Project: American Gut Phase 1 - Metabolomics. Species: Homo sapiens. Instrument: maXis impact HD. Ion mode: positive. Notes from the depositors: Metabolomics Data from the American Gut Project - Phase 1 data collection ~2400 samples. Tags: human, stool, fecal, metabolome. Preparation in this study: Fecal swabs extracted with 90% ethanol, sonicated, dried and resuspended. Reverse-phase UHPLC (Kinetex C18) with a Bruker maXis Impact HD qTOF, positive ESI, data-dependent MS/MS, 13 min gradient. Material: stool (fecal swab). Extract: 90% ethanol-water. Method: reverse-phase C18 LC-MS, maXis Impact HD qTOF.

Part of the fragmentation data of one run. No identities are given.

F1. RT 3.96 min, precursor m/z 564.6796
25-100% | 89.061	102.068	133.085	177.114	221.135
0-25% | 87.045	103.036	155.099	243.150	265.162

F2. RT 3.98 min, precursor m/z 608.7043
25-100% | 89.057	133.086	155.099	177.113	221.140	358.180	606.334
0-25% | 199.127	243.149	276.162

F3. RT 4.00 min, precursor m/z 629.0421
25-100% | 89.061	133.086	134.090	177.112	309.195
0-25% | 146.093	155.103	221.138	243.143	265.171

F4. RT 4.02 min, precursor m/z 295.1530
25-100% | 295.152
0-25% | 121.059	130.104	143.069	147.040	195.061	218.889	271.186	277.182	293.221

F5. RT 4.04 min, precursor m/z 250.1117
25-100% | 182.051	250.112
0-25% | 81.032	134.048	137.090	183.052	195.060	235.156	238.116	244.064

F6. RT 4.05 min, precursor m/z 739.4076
25-100% | 739.413
0-25% | 97.065	103.037	121.105	153.008	177.115	348.874	360.027	481.244	736.051

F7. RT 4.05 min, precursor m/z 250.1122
25-100% | 182.051	250.113
0-25% | 83.048	89.116	134.044	165.022	181.125	183.043	192.006	194.048

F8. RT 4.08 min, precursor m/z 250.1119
25-100% | 182.051	250.111
0-25% | 111.043	134.046	139.037	149.063	150.000	165.024	183.050	194.049

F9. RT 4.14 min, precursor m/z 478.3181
25-100% | 478.318
0-25% | 133.086	147.116	283.119	327.267	345.212	355.253	373.269	449.201	475.291

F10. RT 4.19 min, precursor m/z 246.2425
25-100% | 246.244
0-25% | 88.076	106.084	111.077	124.088	198.992	206.141	213.146	228.235	236.096

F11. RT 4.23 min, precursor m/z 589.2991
25-100% | 333.176	346.193	464.221	465.231	589.306
0-25% | 89.060	133.088	221.149	348.206	466.234

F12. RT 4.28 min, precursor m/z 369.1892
25-100% | 367.209	369.186
0-25% | 85.063	112.084	235.172	309.172	317.005	319.886	334.278	350.262

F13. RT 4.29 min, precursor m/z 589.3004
25-100% | 333.183	346.195	348.207	421.239	464.219	465.227	589.306
0-25% | 133.089	199.104	587.336

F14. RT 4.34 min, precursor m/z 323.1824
25-100% | 323.186
0-25% | 119.082	121.066	137.058	147.064	165.092	200.181	305.189	310.918	321.233

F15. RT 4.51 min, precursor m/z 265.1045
25-100% | 265.104
0-25% | 119.021	177.150	180.086	190.065	219.134	224.123	232.126	234.120	241.122

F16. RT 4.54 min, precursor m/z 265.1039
25-100% | 265.106
0-25% | 113.059	150.128	157.099	193.162	207.099	207.133	220.097	252.090	253.133

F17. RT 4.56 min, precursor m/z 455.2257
25-100% | 455.228
0-25% | 124.078	301.098	330.132	379.316	395.204	452.338	453.155	453.236	453.267

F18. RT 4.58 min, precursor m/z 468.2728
25-100% | 468.277
0-25% | 113.978	123.121	225.154	287.167	326.007	451.306	454.312	465.336	466.279

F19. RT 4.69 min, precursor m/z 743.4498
25-100% | 383.220	401.230
0-25% | 343.227	344.229	361.239	362.241	384.223	385.232	402.229	743.450

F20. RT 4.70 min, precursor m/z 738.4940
25-100% | 315.231	343.228	361.237	383.220
0-25% | 297.220	344.227	362.242	363.250	378.267	401.233

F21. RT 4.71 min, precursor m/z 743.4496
25-100% | 383.221	401.230
0-25% | 344.227	361.238	362.243	363.252	384.223	385.227	402.234	743.451

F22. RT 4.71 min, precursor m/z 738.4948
25-100% | 297.220	315.232	343.228	361.238	383.220
0-25% | 298.224	344.230	362.243	378.265	401.231

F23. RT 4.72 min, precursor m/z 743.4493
25-100% | 383.219	384.222	401.230
0-25% | 298.224	343.222	361.237	362.238	385.240	402.235	743.452

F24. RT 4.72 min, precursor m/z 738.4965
25-100% | 297.219	315.233	343.228	361.236	362.240	383.221
0-25% | 298.222	344.231	363.245	378.263

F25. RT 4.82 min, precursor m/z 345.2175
25-100% | 285.198	345.217
0-25% | 146.060	147.056	184.072	199.089	207.075	219.073	284.204	286.195

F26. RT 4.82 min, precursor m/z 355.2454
25-100% | 355.249
0-25% | 109.101	187.144	203.139	204.034	223.097	235.171	247.769	338.230	353.224

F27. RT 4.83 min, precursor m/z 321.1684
25-100% | 321.170
0-25% | 95.082	101.098	121.102	135.122	173.129	201.157	248.116	261.147	319.121

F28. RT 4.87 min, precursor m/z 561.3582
25-100% | 561.357
0-25% | 89.060	125.062	151.120	277.166	291.202	439.208	465.511	485.255	559.306

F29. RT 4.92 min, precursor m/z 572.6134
25-100% | 76.076	166.031	184.045	185.039	535.083	536.081
0-25% | 168.010	521.079	526.070	526.580

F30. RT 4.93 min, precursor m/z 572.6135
25-100% | 76.076	184.044	526.073	535.078	536.085
0-25% | 166.031	185.038	521.078	521.585	554.597

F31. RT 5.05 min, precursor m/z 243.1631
25-100% | 81.071	123.117
0-25% | 82.070	118.890	124.120	138.136	142.127	164.153	183.146	224.888

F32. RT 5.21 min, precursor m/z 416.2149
25-100% | 119.085
0-25% | 91.053	107.083	120.088	133.064	135.082	147.061	414.263	416.212

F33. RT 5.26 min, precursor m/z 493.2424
25-100% | 493.245
0-25% | 119.084	175.149	203.107	243.178	426.135	427.151	444.155	445.151	446.153

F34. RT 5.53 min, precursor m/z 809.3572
25-100% | 809.363
0-25% | 350.199	592.820	678.326	689.304	693.341	749.319	750.327	807.494	807.533

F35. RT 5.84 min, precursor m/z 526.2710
25-100% | 203.178	345.205	405.223	465.247	466.251	523.289	526.269
0-25% | 133.100	406.227	524.295

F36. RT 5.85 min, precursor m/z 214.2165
25-100% | 214.219
0-25% | 102.086	111.077	114.122	116.101	135.116	172.167	177.131	177.167

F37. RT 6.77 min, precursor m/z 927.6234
25-100% | 925.479	927.622
0-25% | 745.419	805.443	865.455	923.492	923.523	923.663	924.499	924.678

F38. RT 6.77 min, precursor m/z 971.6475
25-100% | 971.653
0-25% | 133.088	177.113	733.423	967.687	968.018	968.660	969.477	969.522	969.672

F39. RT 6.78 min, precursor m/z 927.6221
25-100% | 925.481	927.625
0-25% | 133.084	625.374	865.456	866.466	923.492	923.665	924.503	924.660

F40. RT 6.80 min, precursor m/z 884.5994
25-100% | 884.602
0-25% | 89.061	133.088	177.109	247.213	863.478	880.641	881.481	882.552	882.605

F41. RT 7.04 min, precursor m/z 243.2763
25-100% | 85.101	116.110	241.248
0-25% | 75.066	81.072	98.109	124.123	186.188	207.171	216.998

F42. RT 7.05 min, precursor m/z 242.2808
25-100% | 242.284
0-25% | 83.088	85.101	97.100	102.091	140.945	149.132	187.149	223.205

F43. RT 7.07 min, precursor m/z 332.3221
25-100% | 89.061	240.269	330.338
0-25% | 81.068	85.104	91.058	151.095	241.275	312.314	313.329

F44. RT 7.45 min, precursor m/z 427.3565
25-100% | 165.091	425.288	427.351
0-25% | 83.083	97.103	110.113	166.095	205.122	323.311	409.350

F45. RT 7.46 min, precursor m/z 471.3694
25-100% | 471.363
0-25% | 89.063	130.063	173.103	177.115	187.042	205.096	322.313	355.282	468.819

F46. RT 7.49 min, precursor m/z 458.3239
25-100% | 180.066
0-25% | 132.046	134.058	162.053	181.073	203.179	213.163	303.279	455.353	458.320

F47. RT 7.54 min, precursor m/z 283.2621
25-100% | 283.259
0-25% | 81.071	101.060	128.104	199.964	208.884	240.226	243.190	265.255	281.295

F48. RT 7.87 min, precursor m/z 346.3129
25-100% | 346.311
0-25% | 112.073	121.035	123.045	180.008	198.186	220.159	244.217	249.174	344.303

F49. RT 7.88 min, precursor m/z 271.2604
25-100% | 81.068	83.049	85.101	103.074	121.108	142.119	181.154	184.887	233.205	252.171

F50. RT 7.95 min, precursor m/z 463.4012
25-100% | 107.088	133.084	177.129	239.145	304.241	311.289	405.298	406.296	447.381	463.405

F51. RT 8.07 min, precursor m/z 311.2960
25-100% | 311.297
0-25% | 88.073	184.228	235.146	242.279	270.272	309.307

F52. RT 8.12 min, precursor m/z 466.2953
25-100% | 95.081	191.143	208.067	225.040	251.237	271.274	280.193	289.294	290.149	464.335

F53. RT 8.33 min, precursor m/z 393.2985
25-100% | 393.296
0-25% | 97.099	123.120	136.112	149.013	149.132	173.132	175.146	175.161	391.304

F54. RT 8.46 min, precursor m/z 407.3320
25-100% | 98.985	405.320
0-25% | 95.084	123.084	133.091	169.104	191.185	203.177	329.283	405.170

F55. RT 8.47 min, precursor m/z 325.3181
25-100% | 284.295
0-25% | 82.073	87.046	125.133	156.135	159.114	185.091	285.300	285.348	287.101

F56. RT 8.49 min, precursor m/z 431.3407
25-100% | 98.982	151.076	164.082	165.091	167.069	175.118	191.106	193.085	429.286	429.372

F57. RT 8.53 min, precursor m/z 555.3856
25-100% | 555.387
0-25% | 86.060	89.060	161.132	233.175	331.263	534.462	536.456	539.443	552.423

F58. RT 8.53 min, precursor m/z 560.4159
25-100% | 117.090	557.440	558.449
0-25% | 86.060	115.113	173.156	175.131	233.175	279.237	311.295

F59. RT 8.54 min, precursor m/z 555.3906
25-100% | 555.388
0-25% | 83.086	86.058	89.060	94.071	133.100	429.375	534.464	535.474	552.470

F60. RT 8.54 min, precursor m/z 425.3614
25-100% | 425.359
0-25% | 97.100	121.100	123.116	137.060	145.104	163.149	215.092	291.306	423.397

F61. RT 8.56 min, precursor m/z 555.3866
25-100% | 555.389
0-25% | 86.058	117.090	119.088	159.118	175.129	209.155	311.297	535.463	552.426

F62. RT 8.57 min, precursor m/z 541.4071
25-100% | 541.409
0-25% | 87.044	111.118	133.082	177.110	245.807	259.162	283.276	478.416	538.535

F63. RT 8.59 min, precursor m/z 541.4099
25-100% | 541.407
0-25% | 148.044	189.087	199.131	253.114	283.270	284.275	431.199	523.450	538.324

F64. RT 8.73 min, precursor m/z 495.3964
25-100% | 98.984
0-25% | 116.997	131.081	135.116	187.036	267.173	435.360	457.340	493.343	493.372

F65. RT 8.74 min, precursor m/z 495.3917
25-100% | 98.985	435.361
0-25% | 116.996	187.038	267.172	391.215	435.255	436.371	437.374	457.345

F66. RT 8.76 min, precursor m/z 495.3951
25-100% | 98.984	435.363
0-25% | 116.995	187.039	267.174	268.178	436.378	437.368	453.327	457.345

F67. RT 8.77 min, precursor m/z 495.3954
25-100% | 98.984
0-25% | 85.103	116.994	169.197	187.037	267.174	435.362	436.364	453.330	457.348

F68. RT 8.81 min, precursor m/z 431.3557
25-100% | 98.984
0-25% | 116.995	151.077	163.110	165.092	167.071	179.068	267.168	429.320	429.372

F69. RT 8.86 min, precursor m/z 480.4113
25-100% | 98.984
0-25% | 89.064	100.989	155.011	227.145	267.170	282.282	420.315	435.372	436.366

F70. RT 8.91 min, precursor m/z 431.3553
25-100% | 98.984
0-25% | 85.102	116.994	165.058	165.090	167.070	189.089	207.099	429.289	429.370

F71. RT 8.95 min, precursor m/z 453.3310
25-100% | 98.983	187.039	453.334
0-25% | 116.996	188.046	209.140	267.166	435.351	437.381	451.344

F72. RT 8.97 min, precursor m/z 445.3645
25-100% | 139.076	427.361	443.338	445.359
0-25% | 108.090	167.070	231.139	385.342	397.387	399.232

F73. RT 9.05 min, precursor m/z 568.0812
25-100% | 282.280	310.311	565.568	566.571
0-25% | 117.091	175.132	283.284	299.308	311.316	327.336

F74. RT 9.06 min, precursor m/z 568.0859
25-100% | 282.280	310.311	311.313	565.568	566.567
0-25% | 117.091	175.132	283.285	309.327	327.336

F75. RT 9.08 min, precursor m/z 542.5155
25-100% | 524.514	525.511	542.521
0-25% | 242.184	270.285	271.284	522.501	523.482	539.430	540.532

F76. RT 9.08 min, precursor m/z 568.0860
25-100% | 282.279	310.311	311.313	565.567	566.569
0-25% | 117.092	281.292	283.282	309.324	327.340

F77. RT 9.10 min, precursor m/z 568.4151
25-100% | 282.280	299.306	310.311	311.312	565.569	566.569
0-25% | 117.091	175.133	283.282	309.325

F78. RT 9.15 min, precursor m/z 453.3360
25-100% | 187.036	453.330
0-25% | 81.068	98.984	116.996	132.098	133.089	135.034	435.360	451.398

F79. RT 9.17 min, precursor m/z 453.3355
25-100% | 187.036	453.330
0-25% | 80.971	98.984	116.995	124.037	188.045	194.110	197.131	451.354

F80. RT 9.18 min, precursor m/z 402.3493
25-100% | 137.060	402.349
0-25% | 136.053	138.066	150.067	163.075	177.090	178.094	191.106	400.369

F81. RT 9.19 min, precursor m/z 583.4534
25-100% | 583.456
0-25% | 117.089	175.135	200.121	209.191	252.233	265.216	293.108	580.550	581.286

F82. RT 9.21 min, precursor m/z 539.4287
25-100% | 282.278	539.428
0-25% | 83.087	87.040	281.288	283.285	299.313	524.500	537.253	537.521

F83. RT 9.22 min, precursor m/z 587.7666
25-100% | 117.090	175.133	233.178	584.457
0-25% | 123.086	204.148	215.174	291.217	584.506	585.467

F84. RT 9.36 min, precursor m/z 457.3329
25-100% | 159.116	175.134	187.042	188.038	218.034	291.116	454.300	455.336
0-25% | 275.193	442.337

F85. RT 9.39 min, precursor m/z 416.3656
25-100% | 151.075	191.106	416.365
0-25% | 123.078	125.131	150.068	152.081	177.089	192.107	414.378

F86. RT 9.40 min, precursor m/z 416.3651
25-100% | 151.075	191.107	416.364
0-25% | 123.081	150.067	152.079	164.083	177.093	192.112	205.121

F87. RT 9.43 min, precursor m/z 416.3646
25-100% | 151.076	416.365
0-25% | 122.074	123.081	150.068	152.080	177.091	191.107	192.113	205.120

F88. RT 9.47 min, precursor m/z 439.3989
25-100% | 98.984
0-25% | 100.990	116.994	118.997	136.117	174.183	283.267	402.376	437.380	439.400

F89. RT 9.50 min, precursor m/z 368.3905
25-100% | 368.392
0-25% | 86.067	88.078	109.099	157.069	170.181	282.313	283.034	309.287	366.323

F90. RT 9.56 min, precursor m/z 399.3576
25-100% | 399.360
0-25% | 79.054	83.085	96.087	97.065	109.063	133.100	177.129	187.150	198.227

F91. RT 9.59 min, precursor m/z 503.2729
25-100% | 89.059	189.163	250.251	264.248	370.946	457.241	457.281	458.014	461.455	501.380

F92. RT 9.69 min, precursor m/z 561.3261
25-100% | 124.088	546.522	559.379	561.323
0-25% | 125.089	266.289	327.346	515.310	558.505	559.462

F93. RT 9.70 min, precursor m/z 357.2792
25-100% | 149.133	261.185	357.274
0-25% | 121.099	135.113	201.162	211.155	215.176	229.192	355.251

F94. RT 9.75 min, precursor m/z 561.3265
25-100% | 559.383	561.325
0-25% | 124.089	125.094	266.280	513.342	515.322	516.321	558.484	559.524

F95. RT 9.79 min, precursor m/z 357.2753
25-100% | 357.276
0-25% | 83.088	109.105	121.100	133.100	165.125	209.132	215.173	247.166	355.250

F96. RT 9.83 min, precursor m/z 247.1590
25-100% | 124.087
0-25% | 125.091	190.115

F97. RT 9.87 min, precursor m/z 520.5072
25-100% | 264.271	520.513
0-25% | 147.117	156.075	193.107	252.271	265.274	266.278	282.288	517.328

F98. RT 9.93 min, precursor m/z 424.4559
25-100% | 424.454
0-25% | 85.106	177.128	259.199	310.253	363.212	377.344	379.299	383.330	422.403

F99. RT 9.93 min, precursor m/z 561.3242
25-100% | 252.271	264.269	546.526	559.382	561.329
0-25% | 124.086	165.097	282.278	528.529	559.468

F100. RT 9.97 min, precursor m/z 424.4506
25-100% | 95.089	155.116	200.203	223.098	256.263	340.303	349.987	422.167	422.272	422.302

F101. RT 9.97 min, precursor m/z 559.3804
25-100% | 559.378
0-25% | 89.058	124.085	163.150	263.237	264.274	457.386	515.318	557.474	557.540

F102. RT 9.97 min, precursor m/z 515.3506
25-100% | 109.103	116.070	130.158	158.115	161.095	258.261	469.312	512.452	512.500	513.399

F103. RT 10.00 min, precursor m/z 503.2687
25-100% | 336.982	457.281	501.386
0-25% | 159.081	316.308	354.230	399.219	432.479	459.282	501.302

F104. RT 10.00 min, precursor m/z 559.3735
25-100% | 515.318	559.377
0-25% | 124.092	125.082	177.162	255.164	283.277	311.284	312.298	465.380

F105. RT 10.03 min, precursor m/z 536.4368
25-100% | 282.273	444.375	536.443
0-25% | 101.068	157.103	199.146	225.164	253.199	264.269	299.301

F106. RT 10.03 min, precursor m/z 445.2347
25-100% | 445.239
0-25% | 225.044	235.136	247.206	341.198	371.774	378.311	399.230	443.303	443.326

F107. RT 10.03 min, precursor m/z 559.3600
25-100% | 117.069	124.087	135.117	275.714	284.258	312.303	515.313	556.399	557.353	557.458

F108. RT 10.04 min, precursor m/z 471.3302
25-100% | 471.327
0-25% | 190.101	196.206	205.200	215.182	230.255	430.403	467.204	468.480	469.404

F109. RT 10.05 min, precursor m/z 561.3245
25-100% | 264.265	559.385	561.323
0-25% | 263.251	265.272	299.308	515.311	516.076	558.453	559.508

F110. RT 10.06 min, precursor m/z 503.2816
25-100% | 457.293	503.282
0-25% | 87.041	207.127	411.271	459.345	500.410	501.294	501.331	501.404

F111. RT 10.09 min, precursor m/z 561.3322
25-100% | 559.381
0-25% | 124.087	264.271	313.259	488.395	558.489	559.328	559.479	559.524	559.809

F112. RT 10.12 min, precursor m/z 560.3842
25-100% | 85.029	121.100	124.086	125.082	152.077	262.169	264.267	282.280	515.339	546.533

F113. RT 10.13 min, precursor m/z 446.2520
25-100% | 97.063	133.084	165.088	244.118	341.194	399.236	415.351	443.327	444.243	444.330

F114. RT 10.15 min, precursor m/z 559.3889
25-100% | 559.386
0-25% | 124.095	175.078	327.235	457.271	469.320	515.318	516.331	556.426	557.464

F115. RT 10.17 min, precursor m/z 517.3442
25-100% | 515.359	517.337
0-25% | 311.137	369.228	371.230	376.206	425.218	469.338	479.316	515.262

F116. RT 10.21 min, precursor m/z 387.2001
25-100% | 341.204	385.258	387.199
0-25% | 260.240	325.951	371.225	383.057	385.295	385.347

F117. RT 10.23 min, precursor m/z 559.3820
25-100% | 559.383
0-25% | 87.043	146.088	203.142	440.153	464.271	516.321	556.361	556.461	557.362

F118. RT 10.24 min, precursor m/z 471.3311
25-100% | 471.329
0-25% | 98.107	107.084	114.040	189.147	274.135	468.495	469.529	469.824
